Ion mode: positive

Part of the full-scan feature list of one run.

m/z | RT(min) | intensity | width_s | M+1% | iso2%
100.016 | 12.13 | 1.6e1 | 7 | - | -
488.358 | 12.13 | 4.1e0 | 3 | - | -
481.349 | 12.13 | 2.4e0 | 5 | - | -
379.305 | 12.14 | 1.8e1 | 3 | - | -
223.993 | 12.14 | 1.4e1 | 4 | - | -
322.292 | 12.14 | 9.1e0 | 4 | - | -
151.948 | 12.15 | 5.1e0 | 5 | - | -
223.985 | 12.18 | 1.1e1 | 4 | - | -
178.995 | 12.19 | 8.1e0 | 9 | - | -
137.965 | 12.19 | 8.1e0 | 7 | - | -
113.519 | 12.19 | 3.0e0 | 5 | - | -
156.996 | 12.19 | 1.0e1 | 5 | - | -
102.134 | 12.19 | 5.8e0 | 3 | - | -
100.963 | 12.19 | 5.1e0 | 4 | - | -
113.019 | 12.20 | 2.5e1 | 17 | - | -
117.963 | 12.20 | 1.0e1 | 5 | - | -
199.990 | 12.20 | 5.1e0 | 6 | - | -
424.368 | 12.21 | 2.1e1 | 9 | - | -
154.992 | 12.21 | 1.5e1 | 7 | - | -
184.990 | 12.22 | 4.0e1 | 17 | - | -
532.389 | 12.22 | 7.1e0 | 3 | - | -
161.976 | 12.22 | 5.1e0 | 9 | - | -
100.933 | 12.22 | 2.0e0 | 6 | - | -
125.966 | 12.23 | 6.1e0 | 4 | - | -
576.400 | 12.23 | 4.1e0 | 3 | - | -
371.290 | 12.24 | 1.6e1 | 6 | - | -
393.339 | 12.24 | 8.1e0 | 5 | - | -
203.007 | 12.24 | 2.0e0 | 4 | - | -
102.505 | 12.24 | 5.1e0 | 4 | - | -
463.760 | 12.24 | 3.0e0 | 3 | - | -
158.008 | 12.25 | 1.0e1 | 3 | - | -
336.311 | 12.25 | 9.2e0 | 6 | - | -
149.961 | 12.25 | 6.6e0 | 5 | - | -
110.020 | 12.26 | 3.3e1 | 58 | - | -
497.355 | 12.26 | 2.7e1 | 12 | - | -
142.993 | 12.26 | 1.4e1 | 4 | - | -
240.895 | 12.26 | 2.0e0 | 5 | - | -
155.973 | 12.27 | 6.1e0 | 3 | - | -
438.381 | 12.27 | 4.1e0 | 4 | - | -
223.993 | 12.28 | 1.4e1 | 3 | - | -
327.262 | 12.29 | 8.1e0 | 9 | - | -
149.024 | 12.29 | 3.0e0 | 3 | - | -
143.962 | 12.30 | 3.6e1 | 4 | - | -
579.313 | 12.30 | 9.1e0 | 4 | - | -
159.976 | 12.30 | 7.1e0 | 2 | - | -
109.517 | 12.30 | 6.1e0 | 4 | - | -
473.374 | 12.30 | 3.0e0 | 3 | - | -
113.969 | 12.31 | 3.9e1 | 13 | 10 | -
100.967 | 12.32 | 5.1e0 | 4 | - | -
160.982 | 12.32 | 5.1e0 | 4 | - | -
313.909 | 12.33 | 8.1e0 | 7 | - | -
114.013 | 12.33 | 7.1e0 | 4 | - | -
153.141 | 12.33 | 2.0e0 | 5 | - | -
103.963 | 12.34 | 2.0e0 | 4 | - | -
137.973 | 12.35 | 1.5e1 | 2 | - | -
295.898 | 12.35 | 5.1e0 | 4 | - | -
360.815 | 12.35 | 3.0e0 | 5 | - | -
522.367 | 12.37 | 2.6e1 | 4 | - | -
532.380 | 12.37 | 5.1e0 | 3 | - | -
472.330 | 12.37 | 2.0e0 | 5 | - | -
139.988 | 12.38 | 3.9e1 | 4 | - | -
182.967 | 12.38 | 2.2e1 | 7 | - | -
101.075 | 12.38 | 1.2e1 | 6 | - | -
178.992 | 12.38 | 7.1e0 | 4 | - | -
102.127 | 12.38 | 5.1e0 | 6 | - | -
101.970 | 12.38 | 5.1e0 | 6 | - | -
109.526 | 12.38 | 4.1e0 | 5 | - | -
141.958 | 12.39 | 3.2e1 | 5 | - | -
101.011 | 12.39 | 1.1e1 | 9 | - | -
139.029 | 12.39 | 3.0e0 | 4 | - | -
213.898 | 12.41 | 5.1e0 | 4 | - | -
124.961 | 12.41 | 5.1e0 | 5 | - | -
103.503 | 12.41 | 2.0e0 | 5 | - | -
137.971 | 12.41 | 1.1e1 | 3 | - | -
165.987 | 12.43 | 1.3e1 | 3 | - | -
140.953 | 12.43 | 1.1e1 | 4 | - | -
100.013 | 12.43 | 1.1e1 | 6 | - | -
473.359 | 12.43 | 5.1e0 | 4 | - | -
282.909 | 12.43 | 5.1e0 | 4 | - | -
110.527 | 12.44 | 5.1e0 | 5 | - | -
101.961 | 12.44 | 4.1e0 | 4 | - | -
524.373 | 12.44 | 3.4e0 | 5 | - | -
125.972 | 12.45 | 1.1e1 | 6 | - | -
301.141 | 12.45 | 8.8e0 | 4 | - | -
184.988 | 12.46 | 3.5e1 | 5 | - | -
167.982 | 12.46 | 5.1e0 | 3 | - | -
102.513 | 12.46 | 3.4e0 | 3 | - | -
279.183 | 12.46 | 3.0e0 | 4 | - | -
113.018 | 12.46 | 2.4e1 | 11 | - | -
130.966 | 12.46 | 1.1e1 | 6 | - | -
205.199 | 12.47 | 4.1e0 | 4 | - | -
156.989 | 12.48 | 1.3e1 | 7 | - | -
113.968 | 12.49 | 3.4e1 | 5 | - | -
114.016 | 12.49 | 8.1e0 | 4 | - | -
433.229 | 12.49 | 4.1e0 | 4 | - | -
471.250 | 12.49 | 2.0e0 | 3 | - | -
113.965 | 12.50 | 3.4e1 | 5 | - | -
143.960 | 12.50 | 3.3e1 | 6 | - | -
495.408 | 12.50 | 3.0e0 | 4 | - | -
149.027 | 12.51 | 2.2e1 | 17 | - | -
